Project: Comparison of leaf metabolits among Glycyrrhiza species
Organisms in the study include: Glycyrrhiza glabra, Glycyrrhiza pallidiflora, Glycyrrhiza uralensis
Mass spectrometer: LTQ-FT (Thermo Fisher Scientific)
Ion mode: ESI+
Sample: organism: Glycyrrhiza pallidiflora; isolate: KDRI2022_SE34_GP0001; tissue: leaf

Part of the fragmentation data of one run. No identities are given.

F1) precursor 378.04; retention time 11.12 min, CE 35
strong (>30%): 309.98

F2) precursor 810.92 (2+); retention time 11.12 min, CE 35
strong (>30%): 680.07 736.57
medium (5-30%): 666.08 681.07 722.35 723.02 737.45 788.10 793.31 1065.49 1164.56 1165.56 1221.58
weak (<5%): 308.27 727.68 788.96 794.00 994.41 1066.49 1222.60

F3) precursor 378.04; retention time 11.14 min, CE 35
strong (>30%): 309.99

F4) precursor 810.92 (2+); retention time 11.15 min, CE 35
strong (>30%): 680.08 736.59
medium (5-30%): 666.05 722.43 723.13 737.41 788.11 793.25 1065.48 1164.52 1165.53 1221.58 1222.64
weak (<5%): 308.27 456.27 538.40 680.96 727.95 794.12 801.67 994.48 1066.51

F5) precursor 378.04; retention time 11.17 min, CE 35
strong (>30%): 309.98

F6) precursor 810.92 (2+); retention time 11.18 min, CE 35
strong (>30%): 736.55
medium (5-30%): 666.08 679.83 680.50 722.34 723.04 727.69 737.45 788.16 793.14 1065.49 1164.51 1165.54 1221.56
weak (<5%): 308.15 538.33 671.12 788.96 794.01 801.64 994.49 1066.45 1222.64

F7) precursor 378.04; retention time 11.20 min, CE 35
strong (>30%): 309.95

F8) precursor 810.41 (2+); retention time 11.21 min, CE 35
strong (>30%): 680.07 736.37 737.02
medium (5-30%): 666.08 681.00 722.65 727.66 788.10 793.12 794.07 801.70 994.43 1065.52 1066.58 1164.55 1165.60 1221.54 1222.55
weak (<5%): 308.24 456.23 538.22 555.29 671.31 723.52 728.48 788.96 995.56 1166.56

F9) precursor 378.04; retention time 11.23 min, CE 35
strong (>30%): 309.98

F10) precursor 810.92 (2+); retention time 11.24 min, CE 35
strong (>30%): 679.85 680.50 736.37 737.01 1164.52
medium (5-30%): 665.88 666.48 722.65 727.66 788.11 788.96 793.21 994.42 1065.48 1066.47 1165.56 1221.61 1222.60
weak (<5%): 308.23 439.06 456.26 555.26 671.21 728.46 794.08 801.76 995.36 1166.66

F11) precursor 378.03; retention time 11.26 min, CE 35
strong (>30%): 309.95

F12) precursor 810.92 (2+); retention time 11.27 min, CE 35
strong (>30%): 680.07 736.59
medium (5-30%): 666.07 722.41 723.10 737.48 788.18 793.17 1065.46 1164.53 1165.57 1221.58
weak (<5%): 308.14 456.32 666.93 681.06 727.71 794.03 801.69 994.51 1066.54 1222.59

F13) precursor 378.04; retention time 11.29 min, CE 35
strong (>30%): 309.96

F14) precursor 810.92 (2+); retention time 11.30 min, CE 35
strong (>30%): 679.83 680.52 736.38 737.00
medium (5-30%): 665.90 666.63 722.63 727.70 787.88 788.53 792.79 793.61 994.49 1065.49 1066.53 1164.51 1165.58 1221.53 1222.55
weak (<5%): 308.23 421.39 439.17 456.22 538.30 728.54 801.57 995.45 1166.57

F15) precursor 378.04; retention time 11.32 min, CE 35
strong (>30%): 309.97

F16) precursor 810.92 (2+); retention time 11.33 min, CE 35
strong (>30%): 679.86 736.59
medium (5-30%): 666.06 680.51 722.41 723.03 737.47 787.85 788.54 793.28 1065.48 1164.51 1165.55 1221.56
weak (<5%): 308.28 727.68 794.00 801.62 994.45 1066.53 1166.63 1222.56

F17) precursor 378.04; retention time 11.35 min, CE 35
strong (>30%): 309.94

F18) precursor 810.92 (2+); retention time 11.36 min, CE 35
strong (>30%): 680.06 736.59
medium (5-30%): 666.07 681.01 722.64 737.44 788.11 793.21 1065.48 1164.52 1165.58 1221.55 1222.61
weak (<5%): 308.14 439.25 456.19 671.29 727.75 728.50 789.01 794.12 801.76 994.44 995.53 1066.47 1166.60

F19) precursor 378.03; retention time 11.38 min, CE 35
strong (>30%): 309.96

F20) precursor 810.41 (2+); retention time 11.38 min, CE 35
strong (>30%): 680.06 736.59
medium (5-30%): 666.16 722.63 728.05 737.46 787.88 788.61 793.20 1065.49 1164.53 1165.54 1221.55 1222.58
weak (<5%): 308.31 680.96 727.41 794.03 801.65 994.48 1066.58

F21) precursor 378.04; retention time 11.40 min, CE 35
strong (>30%): 309.98

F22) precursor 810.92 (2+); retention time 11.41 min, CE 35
strong (>30%): 679.83 680.44 736.37 737.02
medium (5-30%): 666.07 722.40 723.03 727.67 788.10 793.23 801.70 994.39 1065.49 1066.47 1164.56 1165.59 1221.53 1222.56
weak (<5%): 308.24 439.13 456.30 538.29 666.98 671.11 728.48 794.01 995.54 1166.56

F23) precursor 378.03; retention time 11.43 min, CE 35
strong (>30%): 309.98

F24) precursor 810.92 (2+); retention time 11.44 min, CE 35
strong (>30%): 679.84 680.46 736.37 737.02 788.12
medium (5-30%): 666.06 722.62 727.73 793.25 801.70 994.44 1065.53 1066.49 1164.54 1165.63 1221.61 1222.63
weak (<5%): 308.20 439.23 456.31 538.33 555.33 666.94 723.44 789.06 794.07 995.55 1166.75

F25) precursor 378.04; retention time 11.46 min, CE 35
strong (>30%): 309.96

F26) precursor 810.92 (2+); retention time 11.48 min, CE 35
strong (>30%): 680.02 736.37 737.01
medium (5-30%): 666.10 680.92 722.37 723.15 728.10 788.05 793.16 801.68 994.44 1065.48 1066.53 1164.51 1165.53 1221.62 1222.63
weak (<5%): 308.23 456.23 538.37 626.41 671.17 727.46 788.92 794.05 995.49 1166.61

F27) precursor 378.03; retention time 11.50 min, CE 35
strong (>30%): 309.97

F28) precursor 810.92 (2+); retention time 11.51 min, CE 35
strong (>30%): 680.07 736.35 737.00 1164.53
medium (5-30%): 666.08 681.05 722.60 727.71 787.87 788.61 793.13 793.93 994.46 1065.47 1066.51 1165.58 1221.60 1222.58
weak (<5%): 308.26 439.19 456.21 626.39 671.37 728.47 802.06 995.50 1166.56 1358.59

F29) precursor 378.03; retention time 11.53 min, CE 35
strong (>30%): 309.98

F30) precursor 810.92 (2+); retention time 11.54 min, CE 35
strong (>30%): 680.08 736.58
medium (5-30%): 665.86 666.48 722.66 727.84 737.55 788.09 793.27 1065.50 1164.53 1165.59 1221.55
weak (<5%): 308.19 680.98 789.10 794.02 801.64 994.43 1066.59 1222.63
